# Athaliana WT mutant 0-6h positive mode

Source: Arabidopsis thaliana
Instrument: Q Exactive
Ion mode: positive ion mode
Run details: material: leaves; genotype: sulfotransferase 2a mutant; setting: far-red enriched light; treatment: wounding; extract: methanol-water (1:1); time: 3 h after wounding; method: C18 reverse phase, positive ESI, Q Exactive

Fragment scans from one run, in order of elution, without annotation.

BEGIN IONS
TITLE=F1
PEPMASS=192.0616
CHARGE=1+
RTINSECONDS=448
55.0549 14
68.9827 19
82.0143 13
86.9932 30
98.9757 23
100.0247 43
105.0036 33
116.9860 12
128.0193 100
146.0298 14
END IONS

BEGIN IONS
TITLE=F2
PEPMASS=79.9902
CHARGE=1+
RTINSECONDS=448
54.2611 59
55.3074 58
60.1797 52
60.4323 61
62.9348 60
62.9906 100
63.0003 96
77.1894 50
77.7034 57
END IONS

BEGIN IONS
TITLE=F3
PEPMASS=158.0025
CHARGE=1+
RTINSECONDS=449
56.9655 8
60.9872 5
70.0659 4
78.9976 39
97.0080 100
106.9922 30
120.0239 5
125.0026 93
130.0080 4
148.0185 5
END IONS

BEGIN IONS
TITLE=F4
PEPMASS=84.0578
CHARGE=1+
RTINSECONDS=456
56.0501 70
60.9963 3
84.0561 100
END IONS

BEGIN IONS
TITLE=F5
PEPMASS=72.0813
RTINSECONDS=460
53.0393 1
55.0549 42
56.0501 1
57.0580 15
72.0814 100
END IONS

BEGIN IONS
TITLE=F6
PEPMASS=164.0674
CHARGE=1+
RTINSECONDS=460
58.9984 2
62.9905 6
71.9908 5
77.0061 10
82.0143 15
100.0247 100
105.0371 32
118.0351 32
123.0404 11
141.0508 4
END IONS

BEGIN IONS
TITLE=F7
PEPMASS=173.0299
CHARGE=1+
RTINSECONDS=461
60.9871 9
78.9976 10
80.9932 8
97.0080 11
99.0037 47
104.0090 5
122.0194 100
132.0036 21
150.0142 80
173.0300 5
END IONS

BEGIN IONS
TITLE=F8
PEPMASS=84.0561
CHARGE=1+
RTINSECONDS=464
56.0502 64
56.9632 3
67.9211 3
84.0562 100
END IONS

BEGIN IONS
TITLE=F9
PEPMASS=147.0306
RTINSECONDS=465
60.9871 10
64.9279 14
78.9975 11
97.0080 20
99.0037 4
122.0193 4
123.9645 17
124.0151 100
142.0253 10
147.0309 9
END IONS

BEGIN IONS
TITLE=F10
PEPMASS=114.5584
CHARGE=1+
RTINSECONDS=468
62.0244 19
67.0298 3
69.0704 3
71.0297 100
72.0814 2
73.9384 2
80.0350 4
100.0247 4
END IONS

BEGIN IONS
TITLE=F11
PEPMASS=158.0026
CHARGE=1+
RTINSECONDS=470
56.9654 6
60.9871 5
63.0028 4
70.0657 5
78.9976 34
97.0080 100
106.9922 31
120.0237 5
125.0026 81
148.0184 5
END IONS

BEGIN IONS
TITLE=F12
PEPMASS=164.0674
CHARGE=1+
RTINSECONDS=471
62.9905 2
71.9908 2
77.0062 2
82.0143 15
100.0247 100
105.0371 9
118.0351 34
123.0405 10
136.0756 3
141.0509 5
END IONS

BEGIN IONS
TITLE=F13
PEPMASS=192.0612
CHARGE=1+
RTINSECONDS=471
68.9827 19
82.0143 14
86.9932 29
100.0247 43
105.0036 35
110.0090 11
118.0351 12
128.0193 100
146.0298 14
151.0351 10
END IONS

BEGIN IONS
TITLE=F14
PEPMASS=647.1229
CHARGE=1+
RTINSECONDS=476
205.0647 10
220.0518 6
248.0467 7
262.0621 11
265.0493 12
291.0648 7
294.0519 8
308.0677 9
340.0575 8
351.0859 100
END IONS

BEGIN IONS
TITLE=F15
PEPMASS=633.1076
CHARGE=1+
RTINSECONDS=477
165.0697 15
192.0569 15
220.0518 11
221.0597 11
248.0466 18
276.0415 11
277.0495 9
280.0364 10
294.0521 10
337.0702 100
END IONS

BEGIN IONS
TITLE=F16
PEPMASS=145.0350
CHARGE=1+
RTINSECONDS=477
60.9871 12
62.9297 20
75.0266 4
78.9976 16
89.0391 14
93.0371 5
97.0080 33
121.9663 21
122.0194 100
145.0351 7
END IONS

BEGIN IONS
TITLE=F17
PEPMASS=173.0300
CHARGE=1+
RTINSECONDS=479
60.9871 7
78.9975 10
80.9932 7
97.0080 16
99.0037 51
122.0194 100
132.0037 20
145.0351 5
150.0142 80
173.0300 7
END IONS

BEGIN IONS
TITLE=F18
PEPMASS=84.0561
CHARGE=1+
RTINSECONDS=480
56.0501 80
84.0561 100
END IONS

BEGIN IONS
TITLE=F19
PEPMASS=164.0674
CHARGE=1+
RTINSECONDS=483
77.0062 2
82.0143 16
100.0247 100
105.0371 5
118.0351 35
123.0405 11
136.0756 3
141.0508 4
149.0233 2
END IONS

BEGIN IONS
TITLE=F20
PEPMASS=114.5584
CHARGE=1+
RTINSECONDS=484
55.0549 2
62.0244 19
66.9503 2
67.0297 2
69.0704 3
71.0297 100
73.9382 2
80.0349 5
100.0247 6
END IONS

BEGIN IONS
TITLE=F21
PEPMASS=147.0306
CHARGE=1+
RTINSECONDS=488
60.9871 11
64.9279 12
78.9976 12
91.0546 4
97.0080 20
122.0194 4
123.9645 13
124.0151 100
142.0254 10
147.0308 9
END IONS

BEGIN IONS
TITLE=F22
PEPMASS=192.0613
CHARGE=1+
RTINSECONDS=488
68.9827 17
82.0143 14
86.9932 27
100.0247 42
105.0035 37
110.0089 9
118.0351 11
128.0194 100
146.0297 16
151.0353 11
END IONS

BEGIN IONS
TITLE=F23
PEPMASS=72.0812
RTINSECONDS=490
53.0391 1
55.0549 37
56.0501 1
57.0579 15
72.0813 100
END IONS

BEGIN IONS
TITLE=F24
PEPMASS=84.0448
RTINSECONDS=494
56.0501 20
76.8952 1
84.0449 100
END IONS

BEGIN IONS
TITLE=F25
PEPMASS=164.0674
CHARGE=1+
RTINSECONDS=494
82.0143 14
100.0247 100
105.0371 4
118.0351 34
123.0404 11
141.0507 4
END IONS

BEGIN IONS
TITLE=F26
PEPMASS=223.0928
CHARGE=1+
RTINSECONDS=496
55.0549 3
71.9908 5
114.0374 9
158.9698 11
174.9848 8
176.9805 100
178.0352 3
181.9857 4
194.9910 13
199.9964 32
END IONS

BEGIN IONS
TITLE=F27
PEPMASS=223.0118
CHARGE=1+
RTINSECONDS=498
55.0548 5
71.9908 15
114.0374 25
158.9699 16
174.9847 7
176.9805 100
178.0354 6
181.9858 3
194.9909 10
199.9964 33
END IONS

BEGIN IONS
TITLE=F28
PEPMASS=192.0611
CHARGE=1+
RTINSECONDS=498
68.9827 17
82.0143 13
86.9932 28
100.0247 45
105.0035 31
110.0088 9
118.0350 8
128.0194 100
146.0297 14
151.0351 11
END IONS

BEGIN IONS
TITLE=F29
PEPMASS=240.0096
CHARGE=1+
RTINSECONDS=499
55.0549 100
65.0062 7
71.9908 63
114.0374 24
119.0527 23
144.9909 40
181.0273 34
199.0379 91
222.0538 9
240.0101 47
END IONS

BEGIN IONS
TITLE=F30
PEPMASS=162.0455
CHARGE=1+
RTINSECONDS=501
55.0549 100
78.9676 30
100.0247 24
112.0414 13
120.9805 28
121.0195 15
130.0247 62
135.9913 14
138.9909 10
146.0119 32
END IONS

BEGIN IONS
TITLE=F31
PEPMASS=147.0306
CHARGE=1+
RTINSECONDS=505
60.9871 11
64.9279 13
78.9976 14
97.0080 19
99.0036 3
122.0193 5
123.9644 14
124.0151 100
142.0255 10
147.0308 11
END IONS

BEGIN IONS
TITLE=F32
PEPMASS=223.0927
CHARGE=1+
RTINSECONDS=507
158.9699 8
174.9849 8
176.9806 100
181.9858 4
194.9911 14
199.9965 36
END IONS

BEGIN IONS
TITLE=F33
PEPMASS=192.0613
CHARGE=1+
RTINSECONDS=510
68.9827 16
82.0143 11
86.9932 27
100.0247 41
105.0036 34
110.0090 10
118.0351 9
128.0194 100
146.0298 13
151.0352 11
END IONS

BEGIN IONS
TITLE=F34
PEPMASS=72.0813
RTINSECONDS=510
53.0392 1
55.0549 39
56.0501 1
57.0580 15
72.0814 100
END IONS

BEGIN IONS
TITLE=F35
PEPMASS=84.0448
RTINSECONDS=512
56.0501 20
84.0449 100
END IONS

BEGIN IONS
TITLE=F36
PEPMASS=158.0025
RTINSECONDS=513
56.9655 9
60.9871 6
70.0657 7
78.9975 33
97.0080 100
106.9922 31
120.0239 7
125.0026 79
130.0080 5
148.0184 7
END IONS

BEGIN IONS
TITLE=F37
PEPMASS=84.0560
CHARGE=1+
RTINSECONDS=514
56.0502 77
75.0032 3
78.8692 4
84.0561 100
END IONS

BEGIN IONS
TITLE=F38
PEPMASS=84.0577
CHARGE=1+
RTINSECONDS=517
56.0501 66
75.1083 3
84.0561 100
END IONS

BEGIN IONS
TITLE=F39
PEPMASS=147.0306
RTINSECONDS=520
60.9871 10
64.9279 13
78.9976 12
97.0080 20
99.0036 3
122.0194 4
123.9645 16
124.0151 100
142.0254 11
147.0308 10
END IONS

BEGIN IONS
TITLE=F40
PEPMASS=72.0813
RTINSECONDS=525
53.0393 1
55.0549 39
56.0501 1
57.0580 15
72.0814 100
END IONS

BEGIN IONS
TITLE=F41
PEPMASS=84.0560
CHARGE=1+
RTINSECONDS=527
56.0502 90
57.0341 3
59.9402 3
84.0561 100
END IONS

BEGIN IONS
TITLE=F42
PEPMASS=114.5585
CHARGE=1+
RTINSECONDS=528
62.0244 25
67.0297 2
71.0297 100
80.0349 3
82.0143 2
100.0247 5
END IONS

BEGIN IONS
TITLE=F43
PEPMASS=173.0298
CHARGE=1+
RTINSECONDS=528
60.9871 14
78.9976 8
80.9932 16
90.9036 4
97.0080 8
99.0036 44
104.0089 9
122.0194 100
132.0036 21
150.0141 81
END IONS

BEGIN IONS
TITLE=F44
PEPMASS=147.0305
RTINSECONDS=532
60.9871 11
64.9279 8
78.9976 13
97.0080 19
99.0036 3
122.0193 5
123.9644 9
124.0151 100
142.0254 9
147.0308 11
END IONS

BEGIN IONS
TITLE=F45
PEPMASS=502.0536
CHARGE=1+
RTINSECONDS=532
56.9655 35
98.9757 100
116.9861 43
134.9965 10
140.0020 5
158.9964 12
177.0070 6
286.0782 21
304.0886 24
332.9618 19
END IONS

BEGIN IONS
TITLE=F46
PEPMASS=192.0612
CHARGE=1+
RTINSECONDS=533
68.9827 17
82.0143 14
86.9932 31
100.0247 46
105.0036 34
110.0089 10
118.0350 10
128.0194 100
146.0297 13
151.0352 14
END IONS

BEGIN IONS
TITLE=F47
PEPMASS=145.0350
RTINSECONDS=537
60.9871 17
62.9297 12
75.0267 2
78.9976 20
97.0080 22
99.0036 3
104.0089 2
121.9663 14
122.0194 100
145.0351 5
END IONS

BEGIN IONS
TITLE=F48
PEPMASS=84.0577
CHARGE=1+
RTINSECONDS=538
56.0501 75
84.0561 100
END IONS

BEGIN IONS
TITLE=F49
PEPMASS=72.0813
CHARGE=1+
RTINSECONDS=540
53.0393 1
55.0549 39
56.0502 1
57.0580 14
72.0814 100
END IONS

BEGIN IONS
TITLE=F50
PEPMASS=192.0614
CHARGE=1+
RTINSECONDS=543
68.9828 17
82.0143 13
86.9932 30
100.0247 45
105.0036 34
110.0089 9
118.0351 12
128.0194 100
146.0297 13
151.0352 11
END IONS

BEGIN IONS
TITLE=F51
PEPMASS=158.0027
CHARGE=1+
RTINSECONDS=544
56.9655 8
60.9872 4
70.0658 8
78.9976 32
97.0080 100
106.9923 32
120.0238 8
125.0026 91
130.0081 5
148.0185 7
END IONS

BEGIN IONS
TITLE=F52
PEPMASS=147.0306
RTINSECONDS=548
60.9871 12
64.9278 12
78.9975 10
97.0080 17
99.0037 3
122.0194 4
123.9644 15
124.0150 100
142.0254 10
147.0308 12
END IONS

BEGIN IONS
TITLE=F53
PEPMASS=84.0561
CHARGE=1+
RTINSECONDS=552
56.0501 83
73.9887 3
84.0561 100
END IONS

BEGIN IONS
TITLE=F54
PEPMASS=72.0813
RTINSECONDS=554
53.0392 1
55.0549 39
56.0501 1
57.0579 14
72.0814 100
END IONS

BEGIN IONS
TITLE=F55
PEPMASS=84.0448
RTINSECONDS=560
50.5640 1
51.6518 1
56.0501 22
59.8410 1
63.1379 1
67.2483 1
70.4893 1
72.4102 1
72.6667 1
84.0449 100
END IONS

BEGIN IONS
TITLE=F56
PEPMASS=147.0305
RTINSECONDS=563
60.9871 14
64.9279 17
78.9976 12
97.0080 18
99.0037 3
122.0194 5
123.9644 17
124.0150 100
142.0254 10
147.0308 11
END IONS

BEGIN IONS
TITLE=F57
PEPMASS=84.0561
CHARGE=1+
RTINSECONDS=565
56.0501 85
84.0561 100
END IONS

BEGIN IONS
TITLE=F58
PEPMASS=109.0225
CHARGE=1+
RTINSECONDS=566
67.0548 8
70.9423 13
71.9408 4
74.9981 7
77.0016 56
81.0703 4
86.0069 100
88.9528 6
95.0120 4
106.9633 4
END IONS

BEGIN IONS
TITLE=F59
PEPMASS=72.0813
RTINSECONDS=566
53.0393 1
55.0549 41
56.0501 1
57.0580 16
72.0814 100
END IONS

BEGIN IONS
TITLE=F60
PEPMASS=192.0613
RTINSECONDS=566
68.9827 19
82.0143 12
86.9932 34
100.0247 41
105.0035 36
110.0090 14
118.0351 13
128.0194 100
146.0297 17
151.0351 15
END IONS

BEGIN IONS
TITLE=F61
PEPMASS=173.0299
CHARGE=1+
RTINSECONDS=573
60.9871 14
78.9976 8
80.9932 15
90.9037 6
97.0080 7
99.0036 42
104.0089 10
122.0194 100
132.0036 22
150.0142 85
END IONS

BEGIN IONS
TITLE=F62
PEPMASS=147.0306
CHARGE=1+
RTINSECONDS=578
60.9871 13
64.9279 15
78.9976 11
97.0080 18
99.0037 3
122.0194 4
123.9644 18
124.0151 100
142.0255 9
147.0309 10
END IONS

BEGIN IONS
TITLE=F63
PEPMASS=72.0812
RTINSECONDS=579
53.0392 1
55.0549 37
56.0501 1
57.0580 14
72.0814 100
END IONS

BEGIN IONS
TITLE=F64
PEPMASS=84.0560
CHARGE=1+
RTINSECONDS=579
56.0502 89
57.0341 3
76.0600 2
80.0413 3
84.0562 100
END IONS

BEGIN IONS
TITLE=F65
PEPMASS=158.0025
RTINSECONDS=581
56.9655 5
70.0658 5
74.9380 5
78.9976 34
97.0080 100
106.9922 26
120.0238 9
125.0026 81
148.0185 6
158.0029 5
END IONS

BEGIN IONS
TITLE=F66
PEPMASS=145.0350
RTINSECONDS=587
60.9871 19
62.9297 19
78.9976 22
80.9933 2
97.0080 17
99.0036 3
104.0089 4
121.9663 22
122.0194 100
145.0352 6
END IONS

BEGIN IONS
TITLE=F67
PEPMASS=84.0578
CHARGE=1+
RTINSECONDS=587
56.0502 100
80.0524 3
81.0460 2
84.0562 94
END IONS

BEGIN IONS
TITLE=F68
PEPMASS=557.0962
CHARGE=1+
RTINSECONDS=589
56.9655 42
98.9757 100
116.9861 41
134.9964 8
158.9965 8
242.0883 6
300.0938 43
318.1044 22
332.9617 23
341.1205 6
END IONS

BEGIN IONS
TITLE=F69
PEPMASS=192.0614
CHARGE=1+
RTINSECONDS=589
68.9828 18
82.0143 14
86.9932 35
100.0247 44
105.0036 32
110.0090 8
118.0351 10
128.0194 100
146.0298 13
151.0352 13
END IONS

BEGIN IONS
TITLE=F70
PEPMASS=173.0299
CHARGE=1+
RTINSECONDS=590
60.9871 12
78.9975 9
80.9932 13
99.0037 44
104.0089 9
122.0194 100
131.0855 8
132.0037 21
150.0142 86
173.0301 7
END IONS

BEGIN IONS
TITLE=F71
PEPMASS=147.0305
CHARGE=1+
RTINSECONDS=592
60.9871 13
64.9279 7
78.9976 11
97.0080 16
119.0857 3
122.0194 5
123.9644 9
124.0151 100
142.0254 9
147.0308 10
END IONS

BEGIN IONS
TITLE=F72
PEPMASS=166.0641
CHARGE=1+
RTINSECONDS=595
83.9303 63
84.0117 10
85.9459 6
101.9406 16
102.0223 63
119.9511 21
120.0326 19
120.0808 6
125.0380 7
142.9668 100
END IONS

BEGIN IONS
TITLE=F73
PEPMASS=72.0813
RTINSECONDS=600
53.0392 1
55.0186 1
55.0549 32
56.0502 1
57.0580 13
72.0814 100
END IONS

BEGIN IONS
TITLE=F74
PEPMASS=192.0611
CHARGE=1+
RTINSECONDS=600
68.9827 16
82.0143 14
86.9932 33
100.0247 43
105.0036 36
110.0090 10
118.0350 11
128.0193 100
146.0298 14
151.0352 14
END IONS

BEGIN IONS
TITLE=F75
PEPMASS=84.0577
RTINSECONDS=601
56.0501 100
84.0561 84
END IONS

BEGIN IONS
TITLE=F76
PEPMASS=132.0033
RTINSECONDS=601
56.9654 11
60.9871 16
61.0113 19
78.9975 17
88.0047 29
89.0024 29
97.0079 40
99.0036 71
115.9643 15
122.0194 100
END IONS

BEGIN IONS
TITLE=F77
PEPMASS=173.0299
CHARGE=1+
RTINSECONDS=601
60.9871 11
78.9976 11
80.9932 11
97.0080 8
99.0036 44
104.0089 6
122.0194 100
132.0036 21
150.0141 87
173.0301 7
END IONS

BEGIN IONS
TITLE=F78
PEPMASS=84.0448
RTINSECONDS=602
56.0501 20
61.9712 1
67.0296 1
84.0449 100
END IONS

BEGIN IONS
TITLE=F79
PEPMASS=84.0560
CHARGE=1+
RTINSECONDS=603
56.0502 100
61.9380 4
84.0561 96
END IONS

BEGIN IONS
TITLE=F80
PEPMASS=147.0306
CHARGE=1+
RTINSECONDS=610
60.9871 12
64.9279 19
78.9976 13
97.0080 16
99.0037 3
122.0193 4
123.9645 20
124.0151 100
142.0254 8
147.0309 12
END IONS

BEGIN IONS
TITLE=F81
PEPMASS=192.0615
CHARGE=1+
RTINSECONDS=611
68.9827 19
82.0143 13
86.9932 31
100.0247 42
105.0036 33
110.0089 10
118.0351 10
128.0194 100
146.0297 16
151.0352 14
END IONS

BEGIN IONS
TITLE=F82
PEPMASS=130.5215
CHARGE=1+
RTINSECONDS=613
51.9407 6
67.9355 57
76.0021 21
77.9994 16
85.0074 100
87.0045 28
87.0159 9
93.0370 8
113.9639 22
126.9721 32
END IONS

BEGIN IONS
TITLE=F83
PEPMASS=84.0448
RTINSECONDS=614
56.0501 20
72.0268 1
84.0449 100
END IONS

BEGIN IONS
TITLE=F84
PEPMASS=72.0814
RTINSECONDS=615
53.0392 1
55.0184 1
55.0549 29
56.0501 1
57.0580 11
72.0814 100
END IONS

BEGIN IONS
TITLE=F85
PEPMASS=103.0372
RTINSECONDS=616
56.9655 3
58.9615 7
60.0450 23
61.0403 5
61.0484 4
71.0297 21
80.0349 43
82.0143 22
100.0247 100
101.0255 5
END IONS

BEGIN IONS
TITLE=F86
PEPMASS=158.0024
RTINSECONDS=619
56.9654 6
70.0657 7
74.9381 7
78.9976 34
97.0080 100
106.9922 27
120.0237 10
125.0026 88
130.0081 7
148.0185 11
END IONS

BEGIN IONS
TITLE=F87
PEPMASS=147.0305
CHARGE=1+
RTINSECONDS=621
60.9871 10
64.9279 24
78.9976 13
97.0080 22
99.0037 4
122.0194 4
123.9645 23
124.0151 100
142.0255 10
147.0308 14
END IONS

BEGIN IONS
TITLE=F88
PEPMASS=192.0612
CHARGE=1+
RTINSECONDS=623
68.9827 19
82.0143 13
86.9932 30
100.0247 44
105.0036 36
110.0089 10
118.0351 11
128.0194 100
146.0298 15
151.0352 17
END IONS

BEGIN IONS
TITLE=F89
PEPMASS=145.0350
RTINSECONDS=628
60.9871 21
62.9297 38
78.9975 23
97.0080 19
99.0037 2
103.9558 4
104.0090 5
121.9663 42
122.0194 100
145.0351 7
END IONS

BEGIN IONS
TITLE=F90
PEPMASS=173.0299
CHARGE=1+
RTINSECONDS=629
60.9871 11
78.9975 9
80.9932 14
90.9036 9
99.0036 43
104.0089 10
122.0194 100
132.0036 22
150.0141 84
173.0300 7
END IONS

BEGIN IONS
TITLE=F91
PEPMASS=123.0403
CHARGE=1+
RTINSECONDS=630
56.9654 100
68.0122 5
70.0132 23
79.0184 70
82.0143 5
88.0237 8
91.0281 5
100.0247 30
118.0350 12
123.0405 5
END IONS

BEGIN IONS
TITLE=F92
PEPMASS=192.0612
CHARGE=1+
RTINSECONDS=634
68.9827 15
82.0143 14
86.9932 27
100.0247 43
105.0036 34
110.0089 13
118.0350 10
128.0194 100
146.0298 14
151.0351 15
END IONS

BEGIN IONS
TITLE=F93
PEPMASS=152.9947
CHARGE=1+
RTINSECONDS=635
70.9424 54
88.9528 11
89.0025 100
98.0077 15
102.0222 12
107.0011 12
111.9686 28
112.0182 20
117.9597 39
130.0169 18
END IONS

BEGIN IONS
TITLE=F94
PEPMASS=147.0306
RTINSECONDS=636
60.9871 11
64.9279 27
78.9976 13
97.0080 19
99.0036 3
122.0193 5
123.9645 24
124.0150 100
142.0254 11
147.0309 13
END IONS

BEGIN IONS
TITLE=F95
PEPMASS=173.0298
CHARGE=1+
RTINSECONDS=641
60.9871 12
78.9976 9
80.9932 14
90.9037 11
99.0037 44
104.0090 9
122.0194 100
132.0037 23
150.0142 86
173.0301 6
END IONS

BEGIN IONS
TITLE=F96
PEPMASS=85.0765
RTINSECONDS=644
56.0502 11
57.0511 8
57.0535 24
58.0657 12
68.0501 28
80.0587 8
85.0765 100
END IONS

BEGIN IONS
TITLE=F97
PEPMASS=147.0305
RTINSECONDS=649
60.9871 11
64.9278 28
78.9975 13
97.0079 20
99.0035 3
122.0193 4
123.9644 26
124.0150 100
142.0254 9
147.0307 13
END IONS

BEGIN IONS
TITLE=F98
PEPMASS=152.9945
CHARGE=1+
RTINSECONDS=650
70.9424 47
88.9528 11
89.0024 100
98.0076 21
102.0222 12
111.9685 25
112.0182 22
117.9596 38
130.0168 17
135.9700 13
END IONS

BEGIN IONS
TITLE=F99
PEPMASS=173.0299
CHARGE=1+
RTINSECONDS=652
60.9871 12
78.9976 10
80.9932 14
90.9037 10
97.0080 8
99.0037 43
104.0090 8
122.0194 100
132.0037 20
150.0142 87
END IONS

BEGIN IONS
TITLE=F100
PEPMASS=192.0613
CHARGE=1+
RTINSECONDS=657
68.9827 17
82.0143 16
86.9932 30
100.0247 42
105.0036 33
110.0089 11
118.0351 10
128.0193 100
146.0297 16
151.0351 19
END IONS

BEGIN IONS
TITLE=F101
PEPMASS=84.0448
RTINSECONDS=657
56.0501 17
66.9132 1
78.0944 1
84.0449 100
END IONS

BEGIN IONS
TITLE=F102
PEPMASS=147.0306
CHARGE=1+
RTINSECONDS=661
60.9871 12
64.9279 20
78.9976 10
97.0080 14
99.0036 3
122.0192 4
123.9644 20
124.0150 100
142.0254 8
147.0308 14
END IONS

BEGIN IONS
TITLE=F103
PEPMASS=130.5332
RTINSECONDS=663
67.9355 60
72.9377 6
76.0020 19
77.9993 15
85.0073 100
87.0045 36
108.0230 14
110.0203 5
113.9639 17
126.9722 45
END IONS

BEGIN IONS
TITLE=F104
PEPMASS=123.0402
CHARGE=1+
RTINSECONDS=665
56.9654 100
70.0132 15
79.0184 59
81.0705 4
82.0144 8
88.0237 8
91.0281 6
95.0859 4
100.0247 29
118.0352 6
END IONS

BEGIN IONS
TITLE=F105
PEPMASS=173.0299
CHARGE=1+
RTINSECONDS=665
60.9871 12
78.9976 9
80.9932 16
97.0080 7
99.0036 43
104.0089 9
122.0194 100
132.0036 20
150.0142 82
173.0301 7
END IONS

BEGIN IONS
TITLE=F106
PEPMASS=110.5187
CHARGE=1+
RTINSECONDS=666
56.9654 11
72.9377 36
77.9993 49
87.0046 100
88.0048 52
90.0093 8
90.9482 12
97.0100 8
99.0144 7
108.9585 8
END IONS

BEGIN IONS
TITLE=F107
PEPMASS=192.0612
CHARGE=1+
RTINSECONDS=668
68.9827 20
82.0143 13
86.9932 32
100.0247 45
105.0036 37
110.0090 12
118.0351 10
128.0194 100
146.0298 15
151.0353 19
END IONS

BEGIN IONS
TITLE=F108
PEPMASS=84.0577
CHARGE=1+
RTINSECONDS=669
56.0501 100
60.9224 4
66.0990 5
84.0561 80
END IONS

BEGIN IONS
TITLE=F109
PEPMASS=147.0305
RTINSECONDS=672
60.9871 9
64.9279 18
78.9976 12
97.0080 20
99.0036 2
122.0194 5
123.9645 17
124.0151 100
142.0255 10
147.0308 14
END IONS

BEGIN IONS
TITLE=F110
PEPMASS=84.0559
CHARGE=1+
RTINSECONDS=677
56.0502 100
57.0342 4
80.9015 4
84.0561 83
END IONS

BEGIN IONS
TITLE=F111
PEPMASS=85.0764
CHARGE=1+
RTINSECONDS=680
51.0621 6
57.0535 20
58.0657 8
68.0500 22
74.8896 7
85.0765 100
END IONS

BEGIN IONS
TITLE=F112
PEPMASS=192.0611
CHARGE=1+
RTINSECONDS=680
68.9827 18
82.0143 13
86.9932 31
100.0247 44
105.0035 34
110.0089 10
118.0350 9
128.0193 100
146.0296 16
151.0352 19
END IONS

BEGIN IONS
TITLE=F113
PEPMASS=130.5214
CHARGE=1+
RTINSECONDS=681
56.9655 9
67.9355 50
76.0021 17
77.9993 12
85.0074 100
87.0045 23
97.0151 5
108.0231 16
113.9639 22
126.9721 39
END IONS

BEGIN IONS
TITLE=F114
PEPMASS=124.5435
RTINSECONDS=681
57.0589 6
60.9583 100
65.9864 6
66.0346 6
66.8807 6
72.0096 28
81.0149 100
102.0223 12
112.1133 7
120.0327 8
END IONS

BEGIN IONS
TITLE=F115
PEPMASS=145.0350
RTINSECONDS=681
60.9871 15
62.9297 32
78.9976 20
97.0080 28
99.0036 3
104.0088 4
120.0237 3
121.9663 38
122.0194 100
145.0351 9
END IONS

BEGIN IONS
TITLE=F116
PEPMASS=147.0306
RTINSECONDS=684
60.9871 10
64.9279 17
78.9976 11
97.0080 18
99.0036 3
122.0194 4
123.9644 17
124.0151 100
142.0254 10
147.0308 15
END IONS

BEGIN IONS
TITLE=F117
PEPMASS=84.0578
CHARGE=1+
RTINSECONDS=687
53.9741 3
56.0501 100
60.0595 3
84.0561 72
END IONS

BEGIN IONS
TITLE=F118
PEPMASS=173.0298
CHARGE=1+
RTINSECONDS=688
60.9871 11
78.9976 10
80.9932 11
97.0080 10
99.0037 46
104.0090 7
122.0194 100
132.0037 19
150.0142 86
173.0301 10
END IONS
